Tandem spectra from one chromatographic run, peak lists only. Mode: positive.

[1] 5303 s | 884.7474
[183.9989, 999]|[599.8655, 49]|[601.5898, 73]|[628.4891, 49]|[701.7140, 42]|[799.6956, 62]|[824.6272, 139]|[825.9482, 105]|[840.6766, 45]|[866.7067, 140]
[867.4049, 158]

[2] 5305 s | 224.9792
[139.1120, 573]|[143.0565, 301]|[155.0315, 167]|[164.8330, 173]|[179.1394, 278]|[181.9106, 437]|[196.1782, 498]|[207.1211, 999]|[207.9701, 558]

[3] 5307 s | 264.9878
[221.9925, 66]|[222.9765, 999]|[223.9780, 536]|[224.9787, 195]|[264.9869, 512]

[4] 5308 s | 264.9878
[137.1588, 134]|[155.0573, 48]|[163.1080, 84]|[167.1142, 106]|[177.0224, 57]|[180.1668, 47]|[181.0404, 207]|[187.1258, 47]|[191.1459, 65]|[202.0809, 77]
[204.1792, 127]|[205.0438, 248]|[206.0171, 61]|[207.2178, 463]|[209.2303, 71]|[219.2805, 115]|[222.2414, 95]|[223.1597, 142]|[229.1417, 67]|[237.2608, 73]
[246.2172, 358]|[247.2419, 999]

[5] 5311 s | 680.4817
[437.1488, 79]|[491.6597, 79]|[496.5519, 131]|[519.3185, 123]|[535.2346, 147]|[565.4638, 67]|[573.9632, 85]|[584.3389, 122]|[598.2010, 86]|[606.4943, 91]
[618.4773, 81]|[620.2518, 413]|[622.1884, 181]|[624.3386, 86]|[636.4072, 140]|[637.5723, 72]|[638.5186, 105]|[642.2277, 86]|[644.7568, 155]|[648.5027, 98]
[662.5455, 999]|[663.4901, 805]

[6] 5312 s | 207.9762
[71.1005, 285]|[91.0669, 168]|[123.0893, 250]|[124.1523, 198]|[150.1225, 269]|[151.1367, 144]|[152.1128, 332]|[165.0548, 114]|[166.2018, 960]|[180.1917, 118]
[189.1623, 119]|[190.0841, 999]|[191.0772, 359]

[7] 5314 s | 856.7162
[183.9934, 999]|[796.8562, 53]|[797.7474, 85]|[839.3390, 71]

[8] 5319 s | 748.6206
[183.9920, 999]|[185.1057, 102]|[186.0821, 50]|[364.2579, 69]|[607.5800, 41]|[650.4293, 51]|[660.5676, 45]|[663.3802, 44]|[688.1403, 165]|[690.2319, 88]
[704.3955, 83]|[705.5787, 106]|[712.6665, 50]|[730.0685, 134]|[730.8704, 165]|[731.7042, 110]

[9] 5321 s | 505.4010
[311.2891, 66]|[351.2910, 62]|[411.4507, 71]|[416.2543, 54]|[420.4411, 63]|[427.2535, 88]|[431.7050, 102]|[445.1501, 432]|[445.8138, 53]|[446.4911, 90]
[447.2141, 329]|[459.4598, 115]|[461.4247, 147]|[462.4760, 75]|[463.2108, 51]|[469.3499, 108]|[470.2368, 67]|[478.4598, 53]|[486.8098, 119]|[487.4153, 999]
[488.2621, 401]|[496.8709, 258]

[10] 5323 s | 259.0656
[121.0808, 103]|[143.1212, 118]|[149.1434, 186]|[153.1648, 168]|[156.9845, 178]|[163.1293, 94]|[174.9234, 295]|[199.1737, 465]|[203.1914, 170]|[205.0860, 65]
[212.2452, 71]|[213.2194, 209]|[214.1734, 168]|[215.0828, 159]|[215.9857, 148]|[217.1091, 490]|[227.1902, 104]|[230.2605, 102]|[231.2566, 469]|[240.1684, 95]
[241.1606, 999]|[242.2410, 111]

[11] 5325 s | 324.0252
[263.9965, 999]|[264.9598, 418]|[267.2507, 43]|[281.0482, 69]|[305.2593, 74]|[306.2199, 183]|[307.0985, 74]

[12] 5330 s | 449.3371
[99.1232, 73]|[141.1681, 143]|[165.1825, 56]|[179.0520, 87]|[207.0510, 57]|[290.2170, 121]|[291.1082, 136]|[309.3366, 78]|[364.1006, 71]|[365.2699, 61]
[373.2904, 72]|[385.9563, 61]|[389.1514, 582]|[390.8655, 440]|[391.9774, 85]|[403.4000, 97]|[405.1176, 53]|[406.1133, 118]|[406.9732, 95]|[431.3018, 999]
[432.1530, 335]|[433.2126, 57]

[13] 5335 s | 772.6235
[183.9781, 999]|[543.4922, 61]|[687.4089, 63]|[712.4473, 123]|[713.7666, 175]|[714.7654, 54]|[729.6809, 93]|[740.5471, 45]|[754.5247, 142]|[755.1403, 86]
[755.7990, 73]

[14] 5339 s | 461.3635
[141.0491, 229]|[155.1336, 149]|[162.0210, 80]|[289.1823, 522]|[303.1539, 258]|[307.3055, 85]|[321.3442, 145]|[333.2467, 92]|[376.0579, 118]|[401.2582, 495]
[402.1791, 114]|[403.2599, 434]|[405.2338, 122]|[417.0515, 191]|[418.2860, 158]|[419.2271, 155]|[425.3331, 98]|[443.3166, 999]|[444.2883, 539]|[445.1558, 115]
[452.0896, 87]|[459.2469, 166]

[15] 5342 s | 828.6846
[184.0535, 999]|[572.4495, 45]|[573.0787, 74]|[574.4784, 104]|[594.4579, 44]|[643.7665, 61]|[661.5611, 63]|[692.4463, 41]|[744.4406, 50]|[767.6753, 78]
[768.6786, 138]|[769.5789, 353]|[770.8313, 75]|[810.1228, 74]|[811.2917, 551]

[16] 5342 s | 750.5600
[95.0857, 44]|[184.0731, 999]|[185.0766, 235]|[186.0778, 73]|[314.9048, 48]|[316.9038, 97]|[398.9951, 79]|[399.9967, 68]|[400.9973, 146]

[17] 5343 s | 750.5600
[184.0488, 699]|[364.2475, 204]|[390.3207, 155]|[392.4192, 115]|[412.1723, 124]|[478.3100, 126]|[510.5662, 164]|[521.4139, 119]|[635.4886, 129]|[644.1013, 139]
[665.3505, 191]|[672.6123, 122]|[675.6437, 165]|[690.0758, 414]|[692.1053, 485]|[692.9596, 254]|[707.6318, 328]|[708.6066, 132]|[720.0742, 181]|[722.5031, 160]
[732.3425, 999]|[734.0740, 206]

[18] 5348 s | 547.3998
[133.0860, 115]|[193.0128, 130]|[263.0175, 70]|[305.1381, 999]|[467.2179, 43]

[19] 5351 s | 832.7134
[184.0250, 999]|[185.0543, 100]|[186.0477, 50]|[355.2208, 47]|[561.4060, 48]|[773.6964, 56]|[814.6545, 70]|[815.4352, 63]

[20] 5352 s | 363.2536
[99.0836, 155]|[149.0173, 119]|[195.1874, 92]|[223.1804, 63]|[247.1104, 837]|[251.1566, 44]|[265.0505, 188]|[289.2357, 46]|[302.9453, 999]|[304.1272, 91]
[305.1371, 313]|[307.1941, 161]|[317.2026, 92]|[319.2004, 137]|[320.3381, 47]|[320.9574, 75]|[345.2080, 818]|[346.0910, 104]

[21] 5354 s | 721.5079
[183.9696, 999]|[184.9853, 102]|[371.4178, 95]|[377.3565, 88]|[437.1389, 79]|[465.1430, 88]|[533.5614, 84]|[537.3522, 78]|[623.6438, 195]|[636.2446, 188]
[660.3895, 124]|[661.4662, 587]|[663.0245, 205]|[664.8268, 75]|[676.9281, 123]|[678.2268, 120]|[679.2202, 91]|[702.7225, 116]|[703.5675, 782]|[704.5033, 90]
[711.8315, 105]|[712.7980, 194]

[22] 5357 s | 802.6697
[183.9626, 999]|[560.5481, 48]|[758.8469, 79]|[759.6870, 43]|[766.7775, 43]|[784.6918, 80]|[785.3840, 51]|[793.8694, 42]

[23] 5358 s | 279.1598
[117.1326, 104]|[133.0858, 181]|[167.1494, 586]|[169.0218, 85]|[189.1561, 78]|[191.2323, 123]|[201.9890, 93]|[207.1794, 95]|[219.0421, 224]|[220.1282, 157]
[221.1025, 151]|[233.2565, 255]|[235.1693, 243]|[236.9588, 97]|[247.2376, 105]|[251.0725, 99]|[261.2320, 999]|[262.1478, 157]

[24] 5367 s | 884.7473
[184.0025, 999]|[184.9386, 41]|[599.7224, 51]|[628.1665, 44]|[824.5223, 107]|[825.5647, 103]|[866.7432, 65]|[867.7593, 55]

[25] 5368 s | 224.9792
[105.1257, 169]|[133.0731, 60]|[141.0549, 263]|[160.9791, 73]|[164.1363, 475]|[183.1349, 82]|[196.9912, 173]|[206.1973, 87]|[207.0724, 999]

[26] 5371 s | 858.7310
[183.9718, 999]|[185.0364, 47]|[840.5690, 95]|[841.6039, 50]

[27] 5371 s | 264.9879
[221.9927, 71]|[222.9767, 999]|[223.9782, 523]|[224.9789, 171]|[264.9871, 519]

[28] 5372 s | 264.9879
[95.0939, 48]|[105.0835, 53]|[159.1815, 64]|[165.1933, 107]|[173.0007, 53]|[177.1463, 125]|[181.0373, 327]|[193.0813, 49]|[204.1361, 137]|[204.9962, 166]
[206.0922, 125]|[207.0227, 121]|[209.0884, 52]|[218.1656, 82]|[219.1656, 231]|[221.1319, 56]|[222.1510, 66]|[223.0537, 154]|[229.2863, 86]|[237.2235, 63]
[246.1263, 384]|[247.1995, 999]

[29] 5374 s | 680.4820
[283.2145, 207]|[408.4164, 146]|[423.3023, 144]|[424.3491, 142]|[470.2524, 141]|[478.6518, 133]|[524.6915, 187]|[568.2825, 285]|[584.9040, 194]|[595.2933, 372]
[603.6889, 236]|[620.3070, 439]|[622.2079, 231]|[623.3357, 304]|[624.4300, 373]|[625.4974, 153]|[634.5370, 160]|[636.4443, 143]|[645.4249, 185]|[658.6216, 134]
[662.5653, 955]|[663.5187, 999]

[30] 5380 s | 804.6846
[183.9766, 999]|[184.9940, 74]|[591.5192, 75]|[663.5116, 45]|[744.3932, 43]|[745.4850, 120]|[761.7238, 43]|[786.6481, 154]|[787.7303, 165]

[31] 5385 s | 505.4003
[281.1413, 61]|[401.1599, 43]|[411.3294, 76]|[417.1152, 108]|[420.1973, 51]|[421.2164, 44]|[421.8768, 66]|[429.2848, 97]|[433.3803, 56]|[444.0753, 73]
[445.2367, 378]|[446.0127, 80]|[447.2507, 205]|[461.3644, 48]|[463.1322, 65]|[469.3102, 110]|[470.2989, 72]|[473.2410, 55]|[487.3629, 999]|[488.2574, 433]
[489.0350, 47]|[496.7847, 207]

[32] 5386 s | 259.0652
[123.0616, 152]|[135.1065, 91]|[156.9361, 100]|[159.1232, 327]|[175.1958, 75]|[185.1892, 122]|[189.1347, 113]|[198.1514, 190]|[199.1134, 260]|[203.1753, 146]
[213.2106, 140]|[214.1813, 166]|[215.0970, 136]|[216.2373, 89]|[217.1109, 999]|[224.8442, 114]|[227.0125, 176]|[230.2424, 76]|[231.0580, 102]|[240.2804, 203]
[241.1536, 934]|[241.9846, 82]

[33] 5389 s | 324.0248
[263.9439, 999]|[265.0334, 563]|[280.0606, 51]|[282.1802, 54]|[305.3110, 200]|[306.3027, 206]

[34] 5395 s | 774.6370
[184.0239, 999]|[714.5415, 46]|[730.8843, 47]|[731.7145, 121]|[756.6871, 80]|[757.5410, 47]

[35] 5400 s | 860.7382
[184.0073, 999]|[185.0456, 283]|[186.0766, 115]|[605.6412, 64]|[675.6895, 137]|[677.5488, 76]|[721.4703, 99]|[730.8258, 87]|[773.0807, 163]|[781.9739, 63]
[799.6138, 137]|[800.7466, 209]|[801.8201, 529]|[802.7540, 307]|[816.6425, 64]|[817.9135, 67]|[822.5555, 75]|[824.3739, 106]|[831.5573, 114]|[838.2395, 72]
[842.5197, 522]|[843.6387, 734]

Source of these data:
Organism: Homo sapiens
Acquired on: LTQ Orbitrap Velos
Preparation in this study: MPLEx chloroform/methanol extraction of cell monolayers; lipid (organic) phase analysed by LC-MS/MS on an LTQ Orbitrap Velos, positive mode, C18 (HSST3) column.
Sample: extract: MPLEx chloroform/methanol, organic phase (lipids); strain: Calu-3; time: 12 h; treatment: mock infection; method: lipidomics LC-MS/MS, positive mode, C18 column, LTQ Orbitrap Velos; material: cultured lung cells, lipid extract
Study: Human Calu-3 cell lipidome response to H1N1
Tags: omics, lipidomics, H7N9
MassIVE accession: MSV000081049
